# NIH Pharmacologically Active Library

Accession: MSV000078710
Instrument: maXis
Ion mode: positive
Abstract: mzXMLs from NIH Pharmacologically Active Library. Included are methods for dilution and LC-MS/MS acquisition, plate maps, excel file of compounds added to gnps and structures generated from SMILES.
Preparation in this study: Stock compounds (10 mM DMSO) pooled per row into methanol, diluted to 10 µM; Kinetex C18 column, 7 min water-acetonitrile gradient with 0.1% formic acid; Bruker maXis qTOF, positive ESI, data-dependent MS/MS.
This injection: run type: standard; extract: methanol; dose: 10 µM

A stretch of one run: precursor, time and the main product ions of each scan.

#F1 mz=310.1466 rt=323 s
strong (>30%): 103.053 111.068 136.078 143.016 200.979 202.974 215.997 216.992 217.999 277.188 291.204 305.223
medium (5-30%): 98.097 108.080 112.113 119.074 122.064 134.097 137.083 140.107 144.014 150.092 151.101 152.108 154.124 166.124 199.968 209.131 214.996 249.150 261.162 262.164 276.187 290.200 292.208 306.229

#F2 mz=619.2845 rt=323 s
strong (>30%): 118.065 137.083 197.192 225.190 227.204 271.213 289.275 305.853 314.214 332.248 334.255 347.268 360.149 390.189 525.342 619.287
medium (5-30%): 88.938 134.096 164.066 178.083 196.173 202.101 221.091 238.140 255.161 287.002 294.051 331.047 349.011 357.811 376.168 405.300 470.186 480.806 501.759 510.837

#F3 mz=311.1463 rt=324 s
strong (>30%): 96.868 103.058 106.064 107.969 111.071 118.065 120.046 134.062 136.081 144.013 147.961 149.082 152.084 152.112 175.044 188.909 196.069 196.119 198.126 199.965 199.990 200.979 212.108 215.995 217.983 232.932 233.127 250.928 255.157 256.182 263.171 266.188 276.182 277.200 291.198 305.219

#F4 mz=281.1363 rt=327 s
strong (>30%): 105.064 109.080 131.001 133.066 136.093 138.099 161.046 162.915 180.054 185.934 204.912 210.124 213.121 251.193 268.088
medium (5-30%): 129.085 198.084 278.857

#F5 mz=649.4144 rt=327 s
strong (>30%): 649.407
medium (5-30%): 197.079 209.087 226.942 246.005 254.119 257.116 259.041 262.116 273.920 283.194 344.881 355.938 362.813 370.868 379.926 381.075 387.236 421.796 427.797 438.042 442.976 455.152 462.069 533.365 562.357 565.136 603.422 604.399 604.433 615.148 623.354 647.050 647.333 647.409 647.754

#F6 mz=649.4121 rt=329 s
strong (>30%): 649.417
medium (5-30%): 56.966 142.976 155.098 160.117 167.038 188.909 192.941 192.993 223.093 225.104 272.167 310.016 317.167 318.981 341.220 361.230 365.997 393.175 404.110 436.170 437.214 458.819 470.722 481.164 489.305 513.138 533.103 545.378 546.378 603.196 603.406 603.479 604.394 614.782 646.315

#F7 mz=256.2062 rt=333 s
strong (>30%): 64.025 80.897 119.084 126.090 147.106 156.078 158.089 158.109 169.851 170.100 171.102 172.127 201.996 211.133 256.209
medium (5-30%): 118.890 156.131 157.085 165.069 166.067 169.087 170.896 184.106 199.192 223.108

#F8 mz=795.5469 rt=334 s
strong (>30%): 795.549
medium (5-30%): 181.086 198.151 202.990 268.140 343.117 372.133 427.287 430.320 442.825 476.791 493.669 495.134 500.107 500.766 517.829 550.433 552.176 557.037 567.210 600.077 603.357 619.886 628.039 634.054 645.223 653.205 665.173 703.104 724.254 729.303 793.366 793.702
weak (<5%): 383.258 488.870 497.342

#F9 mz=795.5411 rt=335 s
strong (>30%): 795.546
medium (5-30%): 129.984 193.154 220.182 287.126 306.790 311.128 330.848 356.381 370.174 418.817 426.847 442.100 449.957 454.693 456.239 500.418 512.057 569.036 579.568 582.845 592.829 607.309 613.845 654.492 658.777 668.343 687.188 719.554 742.862 751.910 773.036 781.164 786.429 787.541 792.295

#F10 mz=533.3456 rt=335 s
strong (>30%): 190.112 215.153 219.151
medium (5-30%): 121.071 150.087 153.000 154.996 157.077 159.086 174.101 184.106 187.119 188.237 189.101 191.112 203.121 204.120 208.773 211.071 224.004 231.148 250.175 256.177 256.211 280.051 284.195 295.154 305.206 323.189 338.037 338.882 341.216 342.226 362.165 405.262 531.321

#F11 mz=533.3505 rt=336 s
strong (>30%): 190.112 215.152 219.150 231.150
medium (5-30%): 68.055 103.107 119.057 122.078 134.061 134.985 136.081 148.077 153.005 162.092 174.103 178.120 184.177 188.144 189.104 189.994 192.118 195.941 203.119 204.123 216.155 217.152 217.157 220.157 283.861 310.169 319.073 341.226 342.223 415.967 446.018 453.976

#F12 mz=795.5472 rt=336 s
strong (>30%): 795.544
medium (5-30%): 174.868 271.908 288.916 302.147 307.990 309.946 311.121 327.122 357.144 363.097 371.953 409.304 431.833 458.184 499.252 532.106 557.304 565.935 569.126 580.963 582.701 586.189 623.061 660.177 677.264 693.206 714.948 734.866 742.129 747.485 774.309 790.856 791.494 792.222 793.489

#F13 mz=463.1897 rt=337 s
strong (>30%): 135.079
medium (5-30%): 107.051 130.093 136.088 143.073 145.061 161.101 163.032 173.097 180.059 191.121 207.031 223.067 227.075 229.072 232.165 232.863 248.011 254.109 259.150 259.173 271.059 278.073 292.140 311.142 313.947 318.093 340.144 343.098 359.119 374.129 391.149 397.306 403.287 461.266 461.313

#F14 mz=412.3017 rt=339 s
strong (>30%): 133.066
medium (5-30%): 105.068 119.086 123.118 124.120 133.105 145.054 162.070 189.013 202.104 208.173 228.125 246.874 251.202 254.186 269.054 283.260 289.902 293.096 299.868 340.085 340.225 340.331 341.243 341.316 344.253 369.141 396.223 409.768

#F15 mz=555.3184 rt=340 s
strong (>30%): 233.091 289.154
medium (5-30%): 61.916 95.012 123.038 133.079 145.054 148.919 152.897 207.034 235.115 239.925 244.067 244.901 245.946 251.088 252.102 257.196 273.015 279.156 288.206 291.160 291.728 294.710 302.936 307.170 310.984 312.287 343.135 357.141 376.036 390.802 413.251 423.867 425.195 479.947

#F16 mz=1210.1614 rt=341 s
strong (>30%): 289.152
medium (5-30%): 170.994 177.022 178.197 225.027 232.917 233.090 246.727 247.807 285.116 287.204 290.151 291.144 304.928 307.162 312.931 337.254 462.065 535.209 535.245 535.253 536.223 574.896 591.018 632.075 673.018 728.099 833.621 857.331 861.871 880.534 915.320 922.572 935.859 944.958 1010.760

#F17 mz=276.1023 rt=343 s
strong (>30%): 107.049 124.991 143.072
medium (5-30%): 91.056 92.058 95.059 117.068 125.994 132.995 133.064 133.095 135.054 135.081 135.105 137.086 143.003 145.066 160.082 161.009 161.053 163.006 168.174 173.094 174.095 179.024 185.028 187.005 189.017 191.109 193.073 194.056 203.038 205.023 225.039 265.114 274.246

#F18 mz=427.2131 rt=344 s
strong (>30%): 135.082 173.096
medium (5-30%): 96.988 107.051 107.083 119.088 129.058 129.148 135.114 136.084 137.083 143.073 144.058 145.069 145.099 147.084 156.096 158.071 174.096 191.103 209.084 209.119 211.100 235.079 247.099 261.137 262.145 266.094 279.139 280.138 284.710 293.116 317.812 352.234 357.081 379.267

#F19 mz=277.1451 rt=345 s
strong (>30%): 107.049 124.994 133.065 143.002 143.069 161.012 163.003 191.108 207.040
medium (5-30%): 77.056 83.076 90.904 112.989 115.057 121.162 134.002 137.081 140.113 145.074 147.019 151.003 152.052 152.071 157.142 158.076 161.994 172.047 173.089 184.058 184.109 189.073 195.084 219.033 239.112 254.092 269.050

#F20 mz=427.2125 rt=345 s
strong (>30%): 135.081 173.096
medium (5-30%): 71.104 90.876 95.048 103.115 105.074 107.051 109.059 111.045 117.066 119.053 127.011 128.060 130.073 136.082 143.068 145.066 146.065 154.956 157.062 158.066 172.931 174.101 183.863 187.078 190.057 191.104 197.110 209.018 209.119 224.120 235.109 239.121 264.101 407.354

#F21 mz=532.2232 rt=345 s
strong (>30%): 143.071
medium (5-30%): 51.951 124.991 135.081 136.086 143.001 144.076 161.100 173.095 174.053 175.064 184.062 191.108 193.063 199.069 209.116 233.080 247.066 275.061 276.103 277.143 293.069 323.097 341.105 342.109 379.123 380.122 397.127 398.130 409.127
weak (<5%): 107.051 145.066 207.033 218.075 224.080 227.078

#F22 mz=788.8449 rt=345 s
strong (>30%): 276.101 535.229
medium (5-30%): 124.991 143.003 143.071 144.076 190.067 191.106 224.079 227.081 233.080 275.059 277.142 341.110 536.231 537.237
weak (<5%): 135.080 161.014 169.017 173.096 199.069 218.077 236.084 242.086 276.061 277.104 278.099 285.102 293.065 353.113 379.119 397.126 465.159 466.155 532.221 532.726

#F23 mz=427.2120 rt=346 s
strong (>30%): 133.068 135.083 135.133 145.073 173.097 191.121 232.043 307.080 406.960
medium (5-30%): 74.955 91.058 107.050 132.062 137.083 145.104 147.009 156.076 160.995 174.061 174.098 209.121 215.125 219.048 225.879 233.093 249.165 282.284 301.211 302.057 326.292 341.055 371.236 383.125 394.257 408.250 425.311

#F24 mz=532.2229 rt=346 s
strong (>30%): 124.991 143.071
medium (5-30%): 85.995 93.017 124.076 134.955 135.082 137.093 143.003 144.072 148.041 161.041 173.095 177.033 184.064 184.136 190.063 191.109 199.068 218.076 219.087 223.117 224.077 233.079 234.088 247.074 275.063 276.098 293.072 311.089 323.093 341.108 353.119 368.148 379.121 397.133

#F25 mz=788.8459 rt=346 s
strong (>30%): 276.100 535.235 536.227
medium (5-30%): 136.079 143.069 170.023 191.103 209.116 225.045 233.075 234.085 261.099 274.098 277.118 279.100 293.062 294.116 323.086 370.147 372.253 379.121 388.909 397.119 409.138 411.203 421.130 425.097 466.190 523.128 532.203 532.244 533.738 535.293 548.152 672.740 728.079

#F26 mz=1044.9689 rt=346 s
strong (>30%): 535.232 536.233
medium (5-30%): 143.069 216.124 276.104 280.251 328.124 391.968 426.292 445.075 449.193 454.282 465.151 466.164 490.218 526.776 532.213 532.396 532.970 533.283 535.105 535.348 536.957 537.242 538.221 602.747 604.649 607.231 645.067 681.763 754.960 777.065 849.367 867.948 1005.946 1041.305

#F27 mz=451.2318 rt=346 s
strong (>30%): 451.227
medium (5-30%): 140.132 149.021 192.938 225.986 227.083 257.212 275.147 280.971 282.154 313.213 323.100 331.200 334.111 341.224 352.235 359.224 367.121 380.166 387.137 401.267 420.187 449.172
weak (<5%): 149.128

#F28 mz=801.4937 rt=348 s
strong (>30%): 801.498
medium (5-30%): 123.078 282.906 306.114 324.174 330.754 357.152 400.924 407.173 408.180 421.232 427.127 491.152 501.158 503.147 510.113 527.174 534.639 549.752 553.309 555.915 581.107 619.425 635.378 665.830 687.178 688.201 689.366 707.449 710.305 714.417 755.233 778.797 789.128 793.232 798.532

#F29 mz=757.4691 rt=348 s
strong (>30%): 757.473
medium (5-30%): 123.083 177.873 204.938 206.002 209.024 215.081 218.872 274.896 341.092 360.875 361.196 367.136 371.163 372.160 387.054 407.193 457.022 457.827 457.861 462.861 465.147 486.137 526.561 535.242 537.206 545.016 585.294 623.136 629.786 637.049 685.395 687.387 695.788 718.226 730.411

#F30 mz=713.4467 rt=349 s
strong (>30%): 713.439
medium (5-30%): 161.893 199.088 201.070 220.063 230.116 271.131 287.138 300.796 301.200 304.115 307.086 309.879 330.186 347.165 359.220 375.323 380.216 381.133 396.045 397.730 434.193 465.249 468.225 472.143 491.946 496.747 517.217 522.054 538.890 557.502 562.891 639.946 648.802 657.373 673.871

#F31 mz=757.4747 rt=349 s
strong (>30%): 757.479
medium (5-30%): 130.064 220.929 231.137 234.167 253.019 255.027 302.964 307.146 342.873 348.762 371.165 391.826 412.847 424.150 438.326 451.478 465.168 469.336 471.050 473.160 484.829 490.773 493.130 534.239 535.150 670.414 684.717 686.354 735.362 740.288
weak (<5%): 230.929 301.172 602.194

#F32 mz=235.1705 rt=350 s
strong (>30%): 135.081 179.108 235.172
medium (5-30%): 77.049 100.994 103.054 107.049 107.085 119.051 119.088 123.040 124.962 128.061 130.980 131.088 133.101 134.107 135.112 137.093 145.075 149.104 149.129 156.083 158.109 163.084 167.059 176.120 177.096 177.136 178.088 180.114 192.082 195.082 205.126 219.133 229.039

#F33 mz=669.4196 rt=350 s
strong (>30%): 669.415
medium (5-30%): 142.068 155.066 213.999 230.243 247.015 257.145 279.189 301.158 307.142 331.163 343.161 357.220 359.235 361.094 385.240 386.471 387.148 388.273 401.215 404.130 435.651 440.186 463.225 470.964 472.031 474.850 482.676 510.851 570.990 608.629 615.325 629.426 640.586 657.756 667.320

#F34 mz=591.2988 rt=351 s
strong (>30%): 307.144
medium (5-30%): 135.087 160.117 248.914 280.151 288.859 304.879 305.131 305.196 305.864 306.034 306.243 307.241 307.690 308.152 309.081 311.251 325.168 365.141 393.708 396.953 421.216 422.189 437.959 445.060 446.275 510.401 539.843 589.394
weak (<5%): 280.828 326.166 395.891 414.187 429.780 535.247 588.413

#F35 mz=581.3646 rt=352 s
strong (>30%): 581.366
medium (5-30%): 122.071 127.035 140.958 142.060 171.063 183.095 200.099 216.083 237.033 262.052 303.138 307.142 331.173 349.111 350.180 426.062 427.082 443.118 487.103 557.154 579.822
weak (<5%): 155.068 175.055 287.160 295.216 299.152 300.758 326.044 341.239 357.950 394.154 394.704 409.111 447.305 469.220

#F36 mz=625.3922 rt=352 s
strong (>30%): 115.078 339.279 625.395
medium (5-30%): 130.068 183.103 195.012 215.095 242.903 262.090 271.003 271.082 281.162 287.144 307.146 309.120 311.251 317.157 337.967 339.304 349.245 351.078 363.139 363.242 371.151 375.119 439.172 456.907 507.778 526.511 551.994 562.079 567.500 591.943 618.296 622.272 623.290

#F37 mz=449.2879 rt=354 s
strong (>30%): 365.152 449.283
medium (5-30%): 109.088 115.876 163.100 171.073 185.904 195.941 212.018 233.987 258.055 292.034 293.048 300.264 302.012 312.738 315.199 317.075 318.746 332.959 338.176 341.228 342.243 359.254 364.247 383.145 387.168 392.685 401.195 405.138 405.173 406.169 407.181 420.167 423.179 446.173

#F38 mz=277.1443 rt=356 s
strong (>30%): 111.069 132.997 135.081 143.071 144.991 151.095 156.995 173.025 175.000 273.077
medium (5-30%): 107.046 124.991 127.060 132.055 136.055 136.074 140.122 141.878 143.003 145.071 148.157 152.113 161.106 162.105 177.096 178.056 189.040 192.023 193.022 198.930 209.052 211.042 252.043 266.026 267.084 269.053

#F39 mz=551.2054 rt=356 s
strong (>30%): 117.961 135.079 143.070 145.061
medium (5-30%): 95.008 105.068 107.048 123.042 131.021 137.060 151.091 155.981 163.080 163.105 166.938 173.097 177.088 225.048 264.904 276.095 277.141 278.135 278.162 302.192 315.150 340.324 351.118 357.145 381.144 401.151 402.064 403.067 413.231 431.948 516.792 545.741

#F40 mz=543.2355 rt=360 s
strong (>30%): 117.087 174.022 203.073 208.121 213.991 219.951 270.135 287.140 303.120 315.826 317.827 326.030 341.927 371.163 376.454 384.014 393.143 395.198 419.205 425.475 431.932 433.937 451.470 453.947 454.295 461.120 477.052 541.347 543.234
medium (5-30%): 285.157 404.235 431.097 441.047 444.112 526.475 541.204
